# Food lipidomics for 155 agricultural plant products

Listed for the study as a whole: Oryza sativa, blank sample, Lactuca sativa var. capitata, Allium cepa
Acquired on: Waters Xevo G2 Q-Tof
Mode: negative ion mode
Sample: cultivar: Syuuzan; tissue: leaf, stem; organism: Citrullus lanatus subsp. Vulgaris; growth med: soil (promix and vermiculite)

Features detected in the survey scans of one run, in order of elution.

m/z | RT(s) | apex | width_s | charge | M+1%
670.4565 | 521 | 4.9e2 | 2 | - | -
953.5252 | 521 | 2.2e2 | 2 | 1 | 92
142.8826 | 522 | 3.5e2 | 4 | - | -
127.0523 | 522 | 2.6e2 | 3 | - | -
937.5369 | 522 | 6.0e2 | 2 | 1 | 87
189.8579 | 522 | 2.2e2 | 1 | - | -
938.5627 | 523 | 2.6e2 | 3 | - | -
124.0502 | 523 | 2.1e2 | 4 | - | -
199.8066 | 523 | 4.7e2 | 3 | - | -
696.4783 | 523 | 2.7e2 | 2 | - | -
157.9297 | 523 | 2.1e2 | 2 | - | -
300.2050 | 523 | 2.6e2 | 2 | - | -
694.4508 | 524 | 2.9e2 | 6 | - | -
187.9399 | 524 | 2.4e2 | 2 | - | -
732.4334 | 524 | 2.0e2 | 3 | - | -
139.0476 | 524 | 2.7e2 | 1 | - | -
134.0350 | 524 | 2.3e2 | 4 | - | -
670.4546 | 524 | 6.1e2 | 2 | - | -
320.7165 | 524 | 3.7e2 | 2 | - | -
162.8917 | 524 | 2.2e2 | 2 | - | -
197.8098 | 525 | 6.7e2 | 2 | - | -
101.9352 | 525 | 2.4e2 | 4 | - | -
322.7181 | 525 | 4.8e2 | 3 | - | -
691.4431 | 525 | 4.3e2 | 3 | - | -
136.0515 | 525 | 2.4e2 | 8 | - | -
691.4288 | 525 | 5.5e2 | 7 | - | -
953.5210 | 525 | 2.8e2 | 1 | - | -
938.5319 | 526 | 4.1e2 | 2 | - | -
952.5057 | 526 | 2.7e2 | 2 | - | -
119.9446 | 526 | 2.2e2 | 2 | - | -
693.4493 | 526 | 7.4e2 | 8 | - | -
695.4655 | 526 | 5.6e2 | 3 | - | -
257.8204 | 526 | 3.5e2 | 1 | - | -
670.4461 | 527 | 4.6e2 | 2 | - | -
672.4642 | 527 | 4.1e2 | 3 | - | -
221.8433 | 527 | 3.8e2 | 2 | - | -
199.8024 | 527 | 3.1e2 | 2 | - | -
756.4511 | 527 | 2.3e2 | 2 | - | -
136.0456 | 527 | 3.4e2 | 2 | - | -
148.0525 | 527 | 2.5e2 | 4 | - | -
